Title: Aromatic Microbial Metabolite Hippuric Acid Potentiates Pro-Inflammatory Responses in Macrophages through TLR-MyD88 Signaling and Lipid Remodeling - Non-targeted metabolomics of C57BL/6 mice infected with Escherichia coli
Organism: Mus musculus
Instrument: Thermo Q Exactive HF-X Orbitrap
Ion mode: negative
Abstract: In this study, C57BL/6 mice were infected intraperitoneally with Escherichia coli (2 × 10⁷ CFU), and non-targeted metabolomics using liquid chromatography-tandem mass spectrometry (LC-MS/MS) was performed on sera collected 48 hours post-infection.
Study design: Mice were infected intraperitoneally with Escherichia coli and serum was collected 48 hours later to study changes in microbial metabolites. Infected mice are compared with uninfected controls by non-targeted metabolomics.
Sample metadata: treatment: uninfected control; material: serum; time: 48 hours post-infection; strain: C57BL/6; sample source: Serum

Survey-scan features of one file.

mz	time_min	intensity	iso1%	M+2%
847.5915	2.54	2.5e5	-	-
188.0023	2.56	2.8e6	5	-
163.1128	2.56	1.2e6	-	-
267.2330	2.56	1.2e6	-	-
320.2313	2.56	7.1e5	-	-
325.1844	2.56	7.0e5	-	-
239.1402	2.56	7.0e5	-	-
239.1654	2.56	6.3e5	-	-
287.2305	2.56	3.0e5	-	-
288.2384	2.56	2.8e5	-	-
845.5756	2.56	2.5e5	-	-
78.9590	2.58	2.2e6	-	-
301.2173	2.58	1.3e6	-	-
305.2486	2.58	1.1e6	28	-
281.2409	2.58	1.0e6	-	-
251.2018	2.58	6.2e5	-	-
496.2812	2.58	5.6e5	-	-
866.5567	2.58	4.7e5	-	-
279.2240	2.58	4.2e5	-	-
266.2254	2.58	4.1e5	-	-
498.2897	2.58	3.9e5	-	-
183.1390	2.58	3.7e5	-	-
453.2819	2.58	3.7e5	-	-
159.0662	2.58	3.5e5	-	-
226.1895	2.58	3.1e5	-	-
279.7348	2.58	2.9e5	-	-
329.2399	2.58	2.5e5	-	-
489.2821	2.59	7.6e5	-	-
135.9708	2.59	5.5e5	-	-
429.3014	2.59	4.4e5	-	-
142.0999	2.59	3.9e5	-	-
431.2201	2.59	3.1e5	-	-
158.0822	2.61	1.3e6	-	-
501.2822	2.61	8.6e5	-	-
151.0400	2.61	6.1e5	-	-
291.1966	2.61	5.0e5	-	-
265.2173	2.61	3.9e5	-	-
270.2522	2.61	3.8e5	-	-
206.0822	2.63	1.2e6	-	-
197.1547	2.63	6.8e5	-	-
255.2266	2.63	5.2e5	-	-
285.2072	2.63	4.0e5	-	-
75.0205	2.63	3.3e5	-	-
309.2073	2.63	3.3e5	-	-
92.0216	2.63	3.3e5	-	-
195.1390	2.63	2.8e5	-	-
213.0153	2.65	5.6e5	-	-
512.2786	2.65	4.3e5	-	-
159.1026	2.65	3.7e5	-	-
867.5602	2.65	3.2e5	-	-
242.2208	2.65	2.6e5	-	-
464.2783	2.67	4.0e6	26	-
457.2364	2.67	4.0e6	30	-
524.2787	2.67	3.6e6	30	-
481.2363	2.67	2.6e6	27	-
522.3569	2.67	1.8e6	35	-
438.2708	2.67	1.8e6	-	-
152.9958	2.67	1.7e6	-	-
520.3413	2.67	1.7e6	-	-
554.3107	2.67	1.5e6	-	-
225.1861	2.67	1.4e6	-	-
607.3457	2.67	6.6e5	-	-
196.0251	2.67	6.5e5	-	-
550.3158	2.67	5.6e5	-	-
455.2205	2.67	5.5e5	-	-
115.9207	2.67	3.7e5	-	-
567.3292	2.67	3.7e5	-	-
249.1862	2.67	3.4e5	-	-
596.3580	2.67	3.0e5	-	-
185.1183	2.67	3.0e5	-	-
538.3157	2.67	2.7e5	-	-
595.2896	2.67	2.3e5	-	-
121.0294	2.69	4.5e6	-	-
127.0641	2.69	3.9e6	-	-
500.2787	2.69	3.2e6	-	-
476.2785	2.69	3.2e6	-	-
115.0400	2.69	3.0e6	-	-
514.2847	2.69	2.9e6	34	-
190.0543	2.69	2.3e6	-	-
542.3258	2.69	1.7e6	39	-
602.3109	2.69	1.3e6	32	-
478.2942	2.69	1.3e6	30	-
156.0666	2.69	8.7e5	-	-
492.2499	2.69	7.9e5	-	-
130.9440	2.69	4.9e5	-	-
349.0025	2.69	4.3e5	-	-
540.3100	2.69	4.2e5	-	-
145.0829	2.69	3.6e5	-	-
349.2386	2.69	3.5e5	-	-
151.0165	2.69	3.3e5	-	-
238.1086	2.69	2.9e5	-	-
172.1424	2.69	2.7e5	-	-
137.0226	2.69	2.7e5	-	-
506.3255	2.69	2.4e5	-	-
463.2835	2.71	2.3e6	-	-
121.0406	2.71	2.0e6	-	-
483.2520	2.71	1.6e6	-	-
570.3419	2.71	1.4e6	45	-
172.0979	2.71	1.2e6	-	-
101.0243	2.71	1.2e6	-	-
145.0504	2.71	1.1e6	-	-
135.0451	2.71	8.7e5	-	-
594.3419	2.71	8.3e5	-	-
508.2597	2.71	5.6e5	-	-
528.2949	2.71	4.3e5	-	-
146.9083	2.71	4.2e5	-	-
443.2571	2.71	3.6e5	-	-
568.3260	2.71	3.1e5	-	-
297.1530	2.71	2.7e5	-	-
141.0112	2.71	2.4e5	-	-
585.3611	2.73	3.3e6	21	-
405.2649	2.73	3.0e6	26	-
391.2857	2.73	2.8e6	28	-
257.1759	2.73	2.8e6	-	-
488.2786	2.73	2.7e6	-	-
461.2684	2.73	2.7e6	-	-
125.0545	2.73	2.6e6	-	-
606.3431	2.73	2.1e6	-	-
180.0193	2.73	1.6e6	-	-
149.0607	2.73	1.5e6	-	-
202.0498	2.73	1.3e6	-	-
480.3099	2.73	1.2e6	-	-
490.2943	2.73	1.2e6	47	-
131.0712	2.73	1.2e6	-	-
566.3258	2.73	1.1e6	-	-
484.2601	2.73	8.9e5	48	-
154.0873	2.73	8.1e5	-	-
419.2572	2.73	7.4e5	-	-
269.1760	2.73	7.3e5	-	-
125.0008	2.73	6.5e5	-	-
555.3139	2.73	6.3e5	-	-
415.1975	2.73	5.2e5	-	-
335.0234	2.73	4.8e5	-	-
281.1760	2.73	4.8e5	-	-
542.3111	2.73	4.5e5	-	-
564.3311	2.73	4.0e5	-	-
381.2048	2.73	3.7e5	-	-
145.0847	2.73	3.1e5	-	-
421.2363	2.73	2.8e5	-	-
177.0227	2.74	3.7e6	-	-
201.1133	2.74	3.4e6	-	-
249.0881	2.74	2.5e6	-	-
255.1602	2.74	2.5e6	-	-
468.2495	2.74	2.1e6	26	-
128.0841	2.74	2.0e6	-	-
377.2699	2.74	1.8e6	21	-
337.0388	2.74	1.5e6	-	-
452.2786	2.74	1.4e6	-	-
333.0076	2.74	1.4e6	-	-
309.1707	2.74	1.3e6	-	-
492.3099	2.74	1.2e6	34	-
147.0662	2.74	1.1e6	-	-
267.1602	2.74	1.1e6	-	-
425.2311	2.74	1.1e6	-	-
101.8212	2.74	1.1e6	-	-
477.2819	2.74	1.1e6	-	-
141.0921	2.74	8.8e5	-	-
223.1704	2.74	8.5e5	-	-
265.1810	2.74	8.5e5	-	-
127.0496	2.74	8.4e5	-	-
285.1708	2.74	8.2e5	-	-
507.2519	2.74	7.8e5	-	-
101.8222	2.74	7.7e5	-	-
143.0349	2.74	7.6e5	-	-
303.1270	2.74	6.2e5	-	-
494.2655	2.74	5.5e5	-	-
143.0713	2.74	5.3e5	-	-
451.2469	2.74	5.1e5	-	-
122.0328	2.74	4.7e5	-	-
157.0870	2.74	4.7e5	-	-
544.3417	2.74	4.6e5	-	-
498.2630	2.74	4.5e5	-	-
540.3312	2.74	4.5e5	-	-
169.1233	2.74	4.5e5	-	-
504.3099	2.74	4.5e5	-	-
164.1161	2.74	4.2e5	-	-
139.0829	2.74	4.2e5	-	-
133.0869	2.74	4.1e5	-	-
311.2230	2.74	4.1e5	-	-
365.2334	2.74	3.9e5	-	-
113.0607	2.74	3.9e5	-	-
108.3103	2.74	3.7e5	-	-
293.1759	2.74	3.6e5	-	-
542.3466	2.74	3.6e5	-	-
165.0192	2.74	3.3e5	-	-
102.3102	2.74	3.3e5	-	-
335.2229	2.74	3.0e5	-	-
85.0295	2.76	5.0e6	-	-
267.1239	2.76	4.5e6	-	-
477.7391	2.76	2.8e6	58	-
243.1601	2.76	2.3e6	-	-
188.0925	2.76	2.3e6	-	-
156.0454	2.76	1.6e6	-	-
174.0560	2.76	1.6e6	-	-
127.0764	2.76	1.6e6	-	-
253.1446	2.76	1.5e6	19	-
130.0660	2.76	1.4e6	-	-
291.1245	2.76	1.4e6	39	-
205.0354	2.76	1.3e6	-	-
195.0663	2.76	1.2e6	-	-
